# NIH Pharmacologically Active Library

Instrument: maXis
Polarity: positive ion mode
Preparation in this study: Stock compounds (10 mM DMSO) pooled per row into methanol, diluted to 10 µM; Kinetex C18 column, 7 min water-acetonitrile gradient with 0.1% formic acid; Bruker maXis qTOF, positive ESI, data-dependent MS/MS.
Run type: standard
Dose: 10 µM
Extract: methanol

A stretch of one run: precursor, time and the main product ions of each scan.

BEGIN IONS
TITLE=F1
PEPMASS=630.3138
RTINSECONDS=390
310.1181 100
311.1245 27
295.0948 18
309.8848 6
294.6813 5
249.7554 5
295.9951 5
375.2470 5
473.8356 5
262.1632 4
309.0900 4
247.9878 4
313.9623 4
345.1856 4
289.2132 4
255.1152 4
282.2928 4
96.1166 4
END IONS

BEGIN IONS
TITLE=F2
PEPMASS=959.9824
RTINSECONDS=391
685.4359 100
134.9556 67
298.2350 54
631.0973 53
299.2635 51
298.1456 49
273.1126 47
288.1649 46
468.4443 46
128.9523 45
316.1172 42
327.9385 42
875.9612 42
612.4280 41
865.5193 39
246.9389 38
382.8300 38
280.1300 37
END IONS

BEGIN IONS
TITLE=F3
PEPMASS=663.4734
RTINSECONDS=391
663.4645 100
310.1176 21
439.2014 19
440.2059 14
383.1404 13
496.2675 9
384.1342 8
311.1240 8
495.2631 6
297.1388 6
481.2641 6
327.0810 6
608.3767 5
282.1214 5
328.0779 5
607.3876 5
552.3301 4
654.5202 4
END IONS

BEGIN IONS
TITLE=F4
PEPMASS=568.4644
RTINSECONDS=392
368.3455 100
311.2900 84
290.3177 43
300.2388 42
176.0758 38
312.3123 37
313.2997 37
374.8926 36
199.1382 35
362.1738 35
102.0940 34
394.3803 34
246.0734 32
124.1212 31
123.1143 31
355.3394 30
363.3261 29
412.1891 29
END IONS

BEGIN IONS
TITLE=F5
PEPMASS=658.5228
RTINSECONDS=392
310.1186 100
383.1244 30
495.2486 29
439.2019 26
295.0901 24
551.3193 23
233.8623 22
503.3696 21
266.1453 21
293.0200 21
107.9551 20
186.9940 20
257.1603 20
376.2464 20
473.2857 20
327.0778 19
414.7711 19
280.0768 19
END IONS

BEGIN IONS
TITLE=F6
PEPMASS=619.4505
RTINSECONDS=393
437.2383 100
405.7371 62
587.3781 58
101.0746 56
443.4075 56
163.1109 54
413.2847 54
275.1028 51
592.3521 50
440.2030 49
366.6568 48
196.0050 47
286.9499 47
610.2627 47
330.2058 45
363.8269 45
512.7677 45
531.6002 45
END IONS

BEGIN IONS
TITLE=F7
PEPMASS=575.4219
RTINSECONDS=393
518.8654 100
341.1080 98
573.2980 95
349.2018 87
556.2133 87
563.2480 83
315.1754 78
133.0801 77
393.0059 77
195.8880 73
548.3649 73
228.1632 72
519.2509 70
528.7224 70
324.7996 65
382.8845 63
491.3058 63
220.9903 62
END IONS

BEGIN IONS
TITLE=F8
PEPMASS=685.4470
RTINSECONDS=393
683.4332 100
122.9002 87
158.9589 82
348.2950 79
74.0456 75
381.7132 74
682.4022 74
317.9563 72
356.0298 72
343.3244 70
522.7261 69
591.1562 69
619.4147 67
346.2143 66
575.4097 66
354.7992 62
593.6364 62
622.1644 62
END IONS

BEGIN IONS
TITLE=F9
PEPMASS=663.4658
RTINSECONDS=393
310.1180 100
495.2698 59
496.2615 52
311.1208 39
663.4633 36
439.2075 34
551.3218 32
327.0735 21
383.1477 20
552.3277 18
607.3956 18
440.2067 16
163.1160 12
498.2563 12
99.9373 12
367.8583 12
497.2939 12
645.6599 12
END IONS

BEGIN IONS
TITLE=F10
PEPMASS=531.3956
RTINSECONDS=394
349.1907 100
327.9202 98
518.5568 87
138.1252 83
428.2710 83
364.3317 79
527.1625 76
434.2640 71
494.9295 71
346.1992 68
502.9360 68
529.5964 68
288.9185 67
353.1176 67
528.4017 67
297.0501 65
453.9506 65
312.0852 63
END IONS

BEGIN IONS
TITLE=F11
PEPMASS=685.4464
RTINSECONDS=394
685.4384 100
128.9499 10
238.9632 10
225.1427 9
629.3380 9
257.1249 8
361.1642 8
514.8606 8
329.2514 8
361.2006 8
184.8959 8
197.0176 8
423.2690 8
382.1796 8
463.2290 8
601.4444 8
683.4227 8
369.1914 7
END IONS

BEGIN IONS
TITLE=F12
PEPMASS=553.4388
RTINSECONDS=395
133.0902 100
517.3429 75
103.0793 69
546.8136 65
211.1290 63
503.7978 59
219.8643 58
175.1314 57
202.0498 57
280.1531 57
409.9572 57
102.0895 55
350.9406 55
262.0084 54
339.1843 54
246.1543 53
551.3700 53
258.1535 52
END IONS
